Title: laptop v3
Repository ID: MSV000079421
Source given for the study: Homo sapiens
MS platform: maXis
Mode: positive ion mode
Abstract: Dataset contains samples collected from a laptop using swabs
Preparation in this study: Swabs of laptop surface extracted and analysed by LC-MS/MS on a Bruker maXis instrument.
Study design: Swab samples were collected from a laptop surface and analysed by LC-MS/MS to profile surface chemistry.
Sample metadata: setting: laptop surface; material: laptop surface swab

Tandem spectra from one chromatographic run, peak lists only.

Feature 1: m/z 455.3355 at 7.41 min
{"peaks": [[93.0805,10],[105.0765,13],[120.0878,6],[121.1251,6],[125.0920,6],[146.9583,6],[147.1151,6],[153.1204,10],[159.1130,7],[161.1285,6],[163.1109,7],[175.1471,6],[178.0831,8],[179.1115,10],[185.1292,8],[197.1400,6],[213.1491,10],[231.0966,9],[232.8801,6],[240.1306,7],[249.9131,7],[256.1602,7],[259.1638,9],[271.2091,6],[283.0963,6],[285.2416,8],[297.1172,6],[362.2592,8],[367.2609,6],[373.1798,6],[396.3266,7],[397.3327,8],[442.2680,6],[452.3340,7],[453.3129,11],[455.3329,100]]}

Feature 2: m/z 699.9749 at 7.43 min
{"peaks": [[141.0951,6],[226.9493,6],[227.1171,5],[253.9023,6],[267.1277,5],[283.1932,7],[295.1699,6],[349.2635,5],[353.2475,5],[365.1335,7],[377.1506,6],[377.2224,6],[401.2270,28],[402.2362,15],[407.2033,5],[416.2981,6],[427.2918,6],[429.2012,8],[430.2482,5],[445.2527,7],[476.3250,5],[529.3622,5],[628.3965,5],[638.4357,7],[673.4512,5],[675.0725,5],[675.4859,5],[685.5181,6],[696.4570,10],[696.4926,5],[697.4125,9],[697.4645,22],[697.5255,12],[698.4103,6],[698.4642,21],[699.9792,100]]}

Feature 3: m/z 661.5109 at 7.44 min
{"peaks": [[109.0611,27],[133.1016,30],[145.1008,35],[148.0523,36],[149.0948,28],[167.0582,28],[178.9890,27],[179.1407,28],[189.1263,33],[193.0764,32],[209.0783,31],[211.1021,30],[219.0625,29],[219.0920,28],[227.1201,31],[227.1470,33],[243.1163,28],[331.1780,42],[335.1863,32],[344.2253,36],[361.2372,38],[375.2654,27],[395.1713,40],[407.2251,31],[409.2499,40],[419.2392,29],[420.2592,38],[461.3006,43],[502.4706,29],[605.4457,36],[617.4037,28],[657.4498,29],[658.4497,40],[659.4557,75],[659.4645,100],[659.5953,43]]}

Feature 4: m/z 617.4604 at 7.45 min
{"peaks": [[70.0750,2],[119.0832,1],[121.0945,1],[159.1140,2],[163.1490,1],[173.0926,1],[184.0687,3],[189.1674,1],[233.0926,1],[233.9495,1],[237.1295,1],[265.2074,1],[289.1845,1],[317.1733,6],[319.1876,2],[329.2786,1],[338.6613,1],[356.2477,2],[374.2562,1],[389.3193,1],[391.2442,1],[431.3629,1],[452.8649,1],[461.3379,1],[463.3261,2],[475.2713,2],[497.3535,2],[501.3706,2],[509.2870,2],[541.4295,2],[571.4066,2],[599.4038,2],[614.3975,3],[615.4459,8],[615.7154,2],[617.4597,100]]}

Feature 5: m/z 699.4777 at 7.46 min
{"peaks": [[126.1350,2],[133.0638,3],[135.1201,3],[159.0879,2],[159.1230,3],[226.9477,6],[227.1301,5],[250.1647,2],[268.1266,3],[281.2425,3],[299.1038,3],[313.2939,4],[338.1089,3],[351.2734,2],[377.7535,2],[383.3262,3],[395.3613,3],[397.2129,3],[401.2248,7],[401.2515,4],[418.2684,3],[430.2134,3],[445.2537,4],[553.3394,3],[617.4930,3],[686.9562,2],[692.5390,3],[695.4776,3],[696.3959,3],[696.4526,3],[696.4819,6],[696.9642,3],[697.0309,3],[697.4692,8],[697.7579,3],[699.4747,100]]}

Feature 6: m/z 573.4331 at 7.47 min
{"peaks": [[107.0830,1],[133.1237,1],[135.8515,1],[142.9388,1],[151.0266,1],[189.1404,1],[235.8639,1],[249.0936,1],[257.1483,1],[269.1831,1],[276.0978,1],[281.1763,1],[287.0856,1],[287.1867,1],[291.1293,1],[319.1929,1],[326.3127,1],[361.2879,1],[374.3954,1],[375.8320,1],[394.2005,1],[403.2455,1],[409.6759,1],[443.0764,1],[453.2806,1],[454.3520,1],[462.1506,1],[469.3425,1],[472.8597,1],[481.4567,1],[564.9025,1],[566.9792,1],[568.3390,1],[571.4173,3],[571.5039,1],[573.4336,100]]}

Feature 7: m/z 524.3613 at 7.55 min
{"peaks": [[142.9367,3],[143.9442,1],[157.1006,1],[185.1364,1],[271.1541,2],[286.7220,1],[305.9539,1],[335.2419,1],[376.9355,1],[384.6885,1],[405.3408,1],[481.1385,1],[481.3547,1],[483.3474,2],[510.7073,1],[521.3288,1],[521.3835,2],[522.3823,1],[524.3613,100]]}

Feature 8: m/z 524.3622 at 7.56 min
{"peaks": [[105.0719,1],[123.0855,1],[123.1156,1],[136.9387,1],[142.9376,6],[209.1146,1],[231.1935,1],[233.1174,1],[253.1420,1],[253.2056,1],[265.1400,1],[271.0756,1],[271.1509,1],[302.1813,1],[315.2265,1],[322.2271,1],[327.1899,1],[437.7767,1],[453.3570,1],[463.3529,1],[469.3605,1],[502.5658,1],[505.4005,1],[507.4026,1],[508.1311,1],[520.8594,1],[521.3815,3],[522.3802,2],[524.3621,100]]}

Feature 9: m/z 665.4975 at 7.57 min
{"peaks": [[96.0898,4],[121.0642,4],[121.1024,4],[158.9629,4],[183.1235,5],[207.1796,4],[208.1281,4],[241.1769,4],[267.1416,4],[275.8271,4],[283.1338,4],[304.8107,4],[313.2733,4],[336.1783,4],[337.1086,4],[353.2307,15],[353.2972,4],[354.2438,5],[361.2644,4],[362.3055,4],[407.2453,5],[409.2517,17],[410.2651,9],[439.2675,4],[477.3280,5],[517.4160,4],[535.4324,4],[549.3686,4],[599.4345,4],[632.0476,4],[661.3845,7],[662.3566,18],[662.4590,7],[663.3606,9],[663.4658,15],[665.4957,100]]}

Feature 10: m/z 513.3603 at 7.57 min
{"peaks": [[90.0006,6],[108.0173,7],[109.1050,6],[121.1101,6],[123.0408,10],[123.0833,8],[160.1158,7],[163.1469,6],[175.1528,8],[187.1494,8],[187.9092,6],[203.1040,6],[213.1526,7],[217.1075,6],[249.1449,7],[255.1498,6],[279.1461,6],[297.2151,23],[298.2216,7],[305.2031,6],[311.2361,7],[313.2384,7],[315.1945,6],[323.1809,6],[325.2648,6],[326.2625,7],[339.2313,10],[355.2997,6],[364.2043,6],[371.3200,6],[397.7580,6],[427.2961,10],[503.3563,7],[511.2782,6],[511.3968,100],[511.4643,6]]}

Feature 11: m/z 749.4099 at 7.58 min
{"peaks": [[148.0866,3],[170.1104,2],[195.0912,3],[203.0275,3],[221.0130,2],[230.0943,3],[239.0836,4],[247.0957,2],[253.0103,2],[261.1098,2],[263.1718,3],[268.1566,2],[299.1884,3],[326.2194,3],[421.2231,2],[463.2501,4],[490.3286,2],[505.3590,3],[533.3763,2],[560.2900,2],[561.3624,3],[617.2673,2],[629.4590,12],[630.4627,5],[630.5245,4],[631.4664,3],[672.4680,2],[715.4595,3],[731.1395,3],[745.4893,3],[745.5424,3],[746.4984,2],[747.1414,3],[747.5208,54],[747.6347,3],[749.4091,100]]}

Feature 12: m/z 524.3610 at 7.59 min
{"peaks": [[58.0070,1],[95.0865,1],[101.0726,1],[121.1024,1],[142.9376,2],[164.9626,1],[205.1179,1],[225.1120,1],[236.1447,1],[271.1583,1],[301.1800,1],[313.2766,1],[321.2778,1],[335.1758,1],[350.8526,1],[464.3542,1],[480.9196,1],[514.9258,1],[516.9086,1],[520.7768,1],[521.2059,1],[521.3336,1],[521.3766,1],[522.3972,2],[522.8228,1],[524.3613,100]]}

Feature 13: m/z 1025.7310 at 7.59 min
{"peaks": [[161.1008,2],[191.0237,1],[194.1391,1],[259.9008,1],[265.9626,1],[277.1293,1],[303.1541,1],[303.1945,1],[313.1429,1],[401.9483,1],[433.2402,1],[447.2482,1],[455.3526,1],[465.2086,1],[469.1745,1],[505.3446,1],[506.3503,1],[507.4760,1],[531.3625,1],[533.3791,1],[545.3852,1],[547.3407,2],[561.3707,1],[570.3311,1],[669.4638,1],[710.9814,1],[723.4535,1],[731.6330,1],[796.5341,1],[1005.0456,1],[1009.9752,1],[1021.6774,3],[1021.7366,1],[1023.7014,1],[1023.7127,1],[1025.7317,100]]}

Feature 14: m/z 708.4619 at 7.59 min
{"peaks": [[76.9650,3],[123.0432,3],[151.1413,3],[153.0959,3],[166.1293,3],[211.0892,3],[231.1266,3],[253.0794,3],[253.2851,3],[267.1443,4],[267.2061,4],[298.3114,3],[305.1243,3],[305.1713,3],[354.1642,3],[359.1777,3],[381.2285,3],[416.2135,3],[423.2385,3],[490.3366,3],[559.6820,3],[646.7993,3],[665.4720,4],[691.6268,3],[693.2618,3],[704.5024,15],[704.5925,3],[704.7861,3],[705.3835,51],[705.4951,18],[705.6619,3],[706.3845,30],[706.4628,13],[706.4885,9],[706.5006,13],[708.4622,100]]}

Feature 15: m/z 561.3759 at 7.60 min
{"peaks": [[114.9960,16],[119.0834,13],[144.0823,12],[158.0739,15],[159.1156,12],[167.0738,13],[173.0953,16],[191.0237,13],[191.0704,14],[209.1503,13],[211.1017,13],[215.1188,13],[221.0806,14],[239.1457,15],[247.1390,13],[266.1670,14],[272.2681,13],[273.1613,14],[274.1252,15],[275.0793,15],[291.1100,12],[296.2166,14],[297.1517,13],[331.2194,16],[405.7205,14],[443.3369,13],[445.2941,20],[513.2621,12],[524.3542,15],[524.3861,14],[525.3376,14],[544.4013,14],[545.8669,14],[558.3907,17],[559.3939,37],[561.3771,100]]}

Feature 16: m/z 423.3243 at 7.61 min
{"peaks": [[92.9021,95],[95.0902,84],[103.9291,96],[107.0992,69],[109.0963,85],[109.1150,98],[111.0428,85],[111.0805,95],[114.0956,71],[119.0809,73],[121.1053,100],[129.1408,82],[133.0935,65],[135.1153,78],[136.1111,65],[144.0869,58],[159.1304,65],[161.1006,71],[168.1033,93],[169.0997,69],[170.1099,95],[170.9928,65],[171.1151,65],[180.1001,84],[180.8320,64],[203.1402,75],[203.1856,75],[239.2007,87],[246.7355,60],[276.1235,64],[347.3337,73],[381.1696,76],[409.3528,78],[420.3285,87],[421.2126,76],[421.3187,98]]}

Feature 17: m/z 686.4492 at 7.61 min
{"peaks": [[54.0146,2],[165.1258,2],[204.1050,2],[206.0870,2],[209.0790,2],[233.0742,2],[233.1136,3],[234.0831,2],[240.1489,2],[241.1854,2],[245.1420,2],[249.1528,2],[289.8373,2],[295.1357,2],[303.2425,2],[321.2416,2],[333.1469,2],[356.2174,2],[361.2000,2],[371.9705,2],[385.2355,3],[387.2419,2],[419.2497,2],[485.3118,2],[505.3523,2],[529.3622,2],[548.3618,2],[576.9503,2],[579.8292,2],[603.4565,2],[644.4893,2],[683.4767,9],[683.5664,3],[684.4623,4],[686.4474,100]]}

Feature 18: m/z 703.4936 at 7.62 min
{"peaks": [[122.0042,8],[122.0591,6],[122.9902,7],[145.1065,6],[165.0952,7],[173.0009,6],[217.1243,7],[222.1222,7],[227.8878,6],[234.1501,6],[235.1675,6],[239.0791,7],[261.1142,6],[291.2032,6],[313.2796,7],[331.1284,6],[337.1148,6],[346.1599,7],[359.1885,7],[363.2323,6],[401.2234,9],[402.2337,8],[403.2344,7],[405.2354,6],[405.2755,7],[419.2252,18],[419.3384,7],[437.2221,6],[524.3807,6],[556.3742,6],[585.3584,6],[585.4204,10],[586.4148,6],[665.9277,11],[701.4838,16],[703.4954,100]]}

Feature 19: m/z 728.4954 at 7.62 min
{"peaks": [[161.1342,7],[163.1311,5],[217.1888,5],[227.1290,7],[251.1184,6],[261.1940,6],[290.1387,5],[301.2995,5],[309.1158,5],[359.6823,5],[387.2518,7],[401.2229,11],[410.0935,5],[417.2127,6],[423.3262,6],[451.1988,5],[453.2427,5],[471.2366,6],[483.3568,8],[489.3441,6],[515.3659,7],[585.4065,6],[615.3696,5],[659.4640,7],[663.9073,5],[664.4326,8],[665.4964,5],[686.9371,7],[710.6093,6],[724.4875,11],[725.5017,9],[725.5090,16],[725.5793,5],[726.4825,5],[726.5026,8],[728.4956,100]]}

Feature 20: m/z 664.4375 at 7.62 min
{"peaks": [[107.0827,2],[125.1342,2],[144.0773,2],[151.1093,2],[196.0609,2],[207.1417,2],[225.1106,3],[249.1622,2],[261.1297,2],[294.9444,2],[297.2438,2],[325.1685,2],[353.2249,2],[363.1906,2],[441.3732,2],[447.3001,2],[507.3346,2],[521.4160,2],[523.6615,2],[524.8362,2],[547.3379,2],[562.0358,2],[566.4854,2],[627.8947,2],[632.4937,2],[653.4606,2],[660.4563,4],[660.4925,2],[661.2123,2],[661.3610,4],[661.4036,5],[661.4716,9],[661.9535,2],[662.3679,3],[662.4666,10],[664.4359,100]]}

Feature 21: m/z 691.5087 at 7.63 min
{"peaks": [[95.0883,14],[143.1099,17],[170.0917,16],[171.1025,15],[205.0948,15],[209.0766,27],[211.0958,15],[223.1042,14],[227.1279,27],[261.1490,15],[265.1003,15],[277.1422,15],[292.1575,15],[307.1750,17],[323.1548,15],[339.2797,15],[353.2305,24],[354.2236,18],[359.1951,16],[403.1845,15],[409.2551,28],[435.1932,18],[435.2352,20],[437.2121,16],[483.4777,17],[503.3190,15],[505.3501,34],[506.3476,28],[687.4572,27],[687.4904,16],[687.9467,42],[688.1445,18],[688.4847,27],[689.4878,62],[689.5031,42],[691.5098,100]]}

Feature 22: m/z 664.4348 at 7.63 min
{"peaks": [[123.0463,1],[133.0796,1],[163.0700,1],[211.0996,2],[225.0716,1],[236.1685,1],[267.0884,1],[321.8725,1],[353.2259,2],[357.2537,1],[361.2440,1],[369.2675,1],[377.2467,1],[385.1512,1],[409.2489,3],[412.3634,1],[423.3135,1],[443.2966,1],[451.3359,1],[463.3402,1],[492.3939,1],[523.3632,1],[581.3859,1],[586.9996,1],[597.1848,1],[601.3859,1],[637.3301,1],[643.4946,1],[660.4736,4],[661.3552,2],[661.4726,5],[661.6185,1],[662.2824,1],[662.4208,4],[662.4688,4],[664.4344,100]]}

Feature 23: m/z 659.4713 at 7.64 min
{"peaks": [[98.1313,6],[117.0692,6],[119.0852,5],[146.1012,5],[164.9162,5],[209.1124,6],[241.1538,5],[265.2101,5],[269.1006,5],[283.7319,5],[289.2077,6],[292.1096,6],[294.6983,5],[299.1699,5],[303.0864,5],[307.2409,5],[317.1664,6],[319.8991,5],[335.1962,5],[341.2296,6],[351.9365,6],[352.0634,5],[353.2359,6],[358.1299,5],[361.2330,10],[387.2514,8],[417.2257,10],[418.1566,5],[431.2258,6],[479.5414,5],[530.4860,5],[591.4403,5],[639.5560,5],[656.4447,7],[657.4620,12],[659.4692,100]]}

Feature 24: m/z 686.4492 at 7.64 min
{"peaks": [[129.9804,7],[177.1208,8],[237.9872,9],[251.1213,7],[273.1443,7],[305.1358,13],[319.2308,7],[333.1725,8],[347.1960,13],[385.2334,8],[386.2547,8],[387.2506,12],[409.2680,7],[414.2534,9],[415.2858,11],[418.3491,8],[433.2055,7],[435.2323,7],[533.3111,8],[562.6719,7],[573.3824,7],[615.4174,12],[616.3858,8],[618.4460,9],[627.4440,8],[631.0255,8],[631.4302,8],[642.9259,8],[649.9319,8],[682.9780,7],[683.3767,8],[683.4243,27],[683.4752,26],[684.3716,17],[684.4749,24],[686.4482,100]]}

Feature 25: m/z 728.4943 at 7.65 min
{"peaks": [[151.1531,3],[191.0974,4],[195.0985,3],[206.1582,3],[227.1198,3],[228.9184,3],[290.3044,3],[303.1937,3],[332.3051,3],[387.2380,3],[389.2558,3],[421.2867,3],[476.3201,3],[484.3784,3],[497.3926,4],[566.3401,3],[581.3763,3],[583.4001,3],[616.4414,3],[621.3522,3],[637.4406,4],[642.9169,4],[664.4351,5],[670.4345,3],[671.4136,4],[674.6791,3],[679.9889,4],[703.2701,3],[713.5590,3],[724.5070,4],[724.8484,3],[725.4789,6],[725.5126,11],[726.4956,6],[726.5914,3],[728.4924,100]]}

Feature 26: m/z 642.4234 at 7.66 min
{"peaks": [[107.0479,1],[171.1387,1],[187.1082,1],[209.0783,2],[229.1958,1],[246.1583,1],[283.2634,2],[292.2360,1],[317.1773,5],[318.1714,2],[336.2249,1],[343.2400,2],[347.2203,2],[355.2726,2],[360.2788,2],[361.2382,1],[417.2348,2],[451.3429,1],[461.3594,2],[477.3185,2],[485.3689,2],[515.4110,1],[527.3727,2],[579.4037,2],[587.3786,1],[596.2485,2],[625.4048,2],[639.4209,2],[639.4582,2],[639.9194,2],[640.4232,3],[640.4571,2],[640.6288,1],[642.4246,100]]}

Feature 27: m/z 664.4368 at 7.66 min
{"peaks": [[50.0773,6],[107.0643,6],[121.0683,6],[136.0648,6],[137.1339,6],[141.9468,6],[153.0614,6],[159.1105,6],[161.8639,7],[176.1249,6],[195.0836,6],[203.0498,9],[211.0998,9],[223.1431,6],[233.1078,6],[245.1506,9],[267.1558,7],[309.1743,6],[337.1125,7],[353.2017,7],[353.2161,6],[394.2235,6],[407.2427,9],[465.3289,7],[507.3280,6],[533.3581,6],[602.4101,6],[607.4020,7],[607.4421,7],[615.2371,6],[661.3616,9],[661.4641,28],[662.4414,26],[662.5257,9],[662.9350,9],[664.4373,100]]}

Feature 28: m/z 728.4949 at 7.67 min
{"peaks": [[127.0726,4],[181.0837,4],[221.1603,4],[231.1235,4],[235.1617,4],[313.1040,4],[329.2423,9],[343.2179,4],[379.3166,5],[401.1950,4],[401.2416,4],[405.2853,9],[415.2848,4],[417.2200,4],[422.2350,4],[459.3072,6],[463.3134,5],[491.3667,6],[515.3679,6],[628.4170,4],[655.4606,4],[663.4576,5],[663.5017,6],[664.4282,9],[673.1422,4],[685.7947,4],[705.4775,4],[708.4817,4],[724.4783,4],[725.4205,4],[725.5168,14],[725.6034,7],[725.9799,4],[726.5047,9],[726.5934,4],[728.4979,100]]}

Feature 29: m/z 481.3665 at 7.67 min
{"peaks": [[121.0595,8],[123.1183,10],[128.9918,11],[133.1030,11],[141.0480,8],[147.0741,10],[159.0980,11],[166.1625,9],[169.1518,10],[177.0907,10],[183.1204,10],[185.0088,8],[189.0170,7],[193.1208,7],[203.1348,10],[205.1178,11],[215.1075,8],[216.0944,9],[219.0922,8],[224.1274,11],[227.1412,8],[274.3292,8],[281.2392,7],[295.1599,9],[325.2067,8],[366.1948,10],[381.2982,9],[395.2428,8],[415.2760,13],[416.2782,9],[450.9628,9],[466.5377,9],[478.3127,16],[478.3435,9],[479.3467,38],[481.3627,100]]}

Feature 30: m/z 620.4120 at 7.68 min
{"peaks": [[49.8989,1],[123.0448,2],[138.0533,1],[152.1211,1],[169.0876,2],[174.0940,2],[218.0873,1],[222.1349,2],[233.1206,2],[235.1257,2],[251.1946,1],[289.1651,2],[292.2164,2],[300.2833,1],[302.2230,1],[313.2613,3],[314.2777,1],[363.1693,2],[363.2040,3],[415.2755,2],[464.3382,2],[498.4688,2],[511.7238,1],[519.3704,1],[529.4174,2],[549.1346,2],[549.3665,1],[579.9033,2],[601.1840,2],[602.4669,1],[617.3337,2],[617.4371,13],[617.8931,2],[618.4354,12],[618.4858,5],[620.4130,100]]}
